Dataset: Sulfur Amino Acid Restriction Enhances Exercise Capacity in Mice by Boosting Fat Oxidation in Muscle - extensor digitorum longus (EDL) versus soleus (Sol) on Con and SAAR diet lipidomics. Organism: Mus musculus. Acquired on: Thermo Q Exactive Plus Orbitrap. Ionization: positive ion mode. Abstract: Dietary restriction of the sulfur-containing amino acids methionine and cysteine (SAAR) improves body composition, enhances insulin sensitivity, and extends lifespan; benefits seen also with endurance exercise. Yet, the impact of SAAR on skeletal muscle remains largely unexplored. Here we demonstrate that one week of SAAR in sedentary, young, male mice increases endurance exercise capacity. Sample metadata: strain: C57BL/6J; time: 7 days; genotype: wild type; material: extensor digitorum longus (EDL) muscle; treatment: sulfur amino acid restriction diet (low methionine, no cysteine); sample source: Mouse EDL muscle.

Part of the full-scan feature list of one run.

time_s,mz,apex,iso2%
991,640.624,2.7e5,-
991,866.648,2.4e5,-
993,792.629,8.4e5,-
993,758.606,7.2e5,-
993,537.536,7.2e5,-
993,666.640,6.1e5,-
993,818.665,3.4e5,-
994,807.476,1.8e6,-
994,730.353,1.3e6,-
994,666.603,6.1e5,-
994,621.546,3.2e5,-
994,918.740,2.6e5,-
996,680.704,2.0e6,13
996,694.719,1.5e6,9
996,643.528,1.1e6,-
996,666.688,1.0e6,-
996,600.557,8.7e5,-
996,691.528,8.7e5,-
996,720.651,8.4e5,-
996,768.651,6.2e5,-
996,778.591,4.5e5,-
996,714.604,3.8e5,-
996,848.698,3.5e5,-
996,668.562,2.9e5,-
996,856.680,2.6e5,-
996,565.520,2.6e5,-
996,708.651,2.6e5,-
996,938.767,2.5e5,-
997,603.536,1.1e6,-
997,608.598,6.6e5,-
997,692.705,3.5e5,-
997,722.630,3.1e5,-
997,808.667,2.7e5,-
998,667.528,1.7e6,-
998,744.651,1.2e6,-
998,947.912,1.2e6,22
998,341.305,1.0e6,-
998,702.570,3.7e5,-
998,734.630,3.6e5,-
998,756.594,2.5e5,-
1000,644.562,7.8e5,-
1000,645.546,7.5e5,-
1000,712.588,7.3e5,-
1000,690.604,7.2e5,-
1000,736.753,3.2e5,-
1000,718.635,2.4e5,-
1001,794.686,1.3e6,-
1001,595.651,6.7e5,-
1001,567.478,4.0e5,-
1001,581.635,3.6e5,-
1001,911.803,2.5e5,-
1003,790.656,1.0e6,-
1003,820.637,9.4e5,-
1003,462.431,3.4e5,-
1003,926.701,3.2e5,-
1003,776.786,3.2e5,-
1003,609.666,2.7e5,-
1003,866.662,2.4e5,-
1004,806.622,1.4e6,-
1004,831.711,1.0e6,-
1004,896.690,1.0e6,19
1004,809.586,1.0e6,-
1004,719.517,9.7e5,-
1004,626.572,7.8e5,-
1004,910.706,7.6e5,-
1004,634.614,7.1e5,-
1004,882.674,4.6e5,-
1004,772.275,4.2e5,-
1004,984.907,3.8e5,-
1004,853.693,3.2e5,-
1004,836.632,2.8e5,-
1004,846.864,2.5e5,-
1004,826.612,2.5e5,-
1004,616.603,2.5e5,-
1004,571.355,2.4e5,-
1005,894.740,3.5e5,-
1005,508.518,2.8e5,-
1005,834.828,2.7e5,-
1005,523.509,2.5e5,-
1005,693.544,2.4e5,-
1007,906.260,1.9e6,70
1007,829.716,1.9e6,-
1007,642.510,4.8e5,-
1007,944.756,3.1e5,-
1007,567.536,2.7e5,-
1008,842.709,8.8e5,-
1008,468.112,8.4e5,75
1008,689.202,5.7e5,-
1008,734.812,4.7e5,-
1008,802.633,3.6e5,-
1008,707.191,2.6e5,-
1010,784.315,5.2e5,59
1010,874.714,4.9e5,-
1010,824.698,4.3e5,-
1010,540.536,4.2e5,-
1010,748.646,3.5e5,-
1010,730.268,3.5e5,54
1010,864.691,3.2e5,-
1010,760.646,3.1e5,-
1010,610.614,2.8e5,-
1011,828.650,4.7e5,-
1011,762.807,2.6e5,-
1012,706.744,8.6e5,-
1012,529.462,7.4e5,-
1012,714.687,6.5e5,-
1012,740.641,5.9e5,-
1012,697.661,3.6e5,-
1012,669.544,3.0e5,-
1012,912.710,2.7e5,-
1014,815.717,7.4e5,-
1014,784.765,5.7e5,-
1014,836.696,4.7e5,-
1014,798.782,3.6e5,-
1014,739.414,3.5e5,-
1014,776.823,3.3e5,-
1014,814.777,2.9e5,-
1014,570.546,2.4e5,-
1014,537.525,2.4e5,-
1015,870.695,1.6e6,17
1015,255.211,8.3e5,-
1015,709.718,6.8e5,-
1015,644.596,6.4e5,-
1015,695.703,3.3e5,-
1015,555.535,2.7e5,-
1015,960.751,2.6e5,-
1015,723.735,2.5e5,-
1017,341.305,1.1e6,-
1017,920.756,7.2e5,-
1017,684.613,5.9e5,-
1017,597.547,4.0e5,-
1017,656.526,3.2e5,-
1018,313.274,2.2e6,-
1018,628.552,1.4e6,-
1018,735.735,1.4e6,11
1018,850.714,1.2e6,18
1018,721.719,1.1e6,-
1018,619.528,9.8e5,-
1018,749.751,6.0e5,-
1018,642.604,5.1e5,-
1018,264.269,4.2e5,-
1018,690.567,3.9e5,-
1018,572.448,3.0e5,-
1018,784.667,2.9e5,-
1018,684.650,2.6e5,-
1019,670.612,1.2e6,11
1019,766.656,1.1e6,-
1019,747.735,8.3e5,-
1019,696.651,8.1e5,-
1019,858.696,7.5e5,-
1019,974.949,4.8e5,-
1019,475.415,2.8e5,-
1019,674.626,2.7e5,-
1021,535.546,9.2e5,-
1021,900.730,8.6e5,-
1021,826.714,4.9e5,-
1021,596.562,3.7e5,-
1021,563.540,3.3e5,-
1021,905.910,2.8e5,-
1022,552.572,7.2e5,-
1022,581.551,6.7e5,-
1022,339.289,2.6e5,-
1024,645.544,5.0e5,-
1024,722.666,3.8e5,-
1025,763.470,6.8e5,-
1025,946.772,6.0e5,-
1025,843.732,5.6e5,-
1026,980.279,1.2e6,72
1026,792.672,9.9e5,-
1026,724.646,8.1e5,-
1026,690.604,6.6e5,-
1026,605.552,6.5e5,-
1026,710.629,5.9e5,-
1026,856.725,5.5e5,-
1026,614.494,5.3e5,-
1026,958.808,4.5e5,-
1026,904.906,4.4e5,-
1026,881.685,3.1e5,-
1026,682.600,2.6e5,-
1026,578.494,2.5e5,-
1026,822.828,2.5e5,-
1028,501.431,1.5e6,-
1028,549.561,7.4e5,-
1028,702.649,4.7e5,-
1028,624.630,3.7e5,-
1028,668.655,3.5e5,-
1028,737.649,3.3e5,-
1028,738.663,2.4e5,-
1029,670.578,9.4e5,-
1029,592.510,4.4e5,-
1031,926.746,1.0e6,-
1031,655.484,7.8e5,-
1031,566.588,6.2e5,-
1031,846.696,5.2e5,-
1032,666.604,1.0e6,-
1032,962.767,2.5e5,-
1032,730.599,2.5e5,-
1032,680.656,2.4e5,-
1033,835.507,1.5e6,-
1033,600.478,1.0e6,-
1033,586.463,9.0e5,-
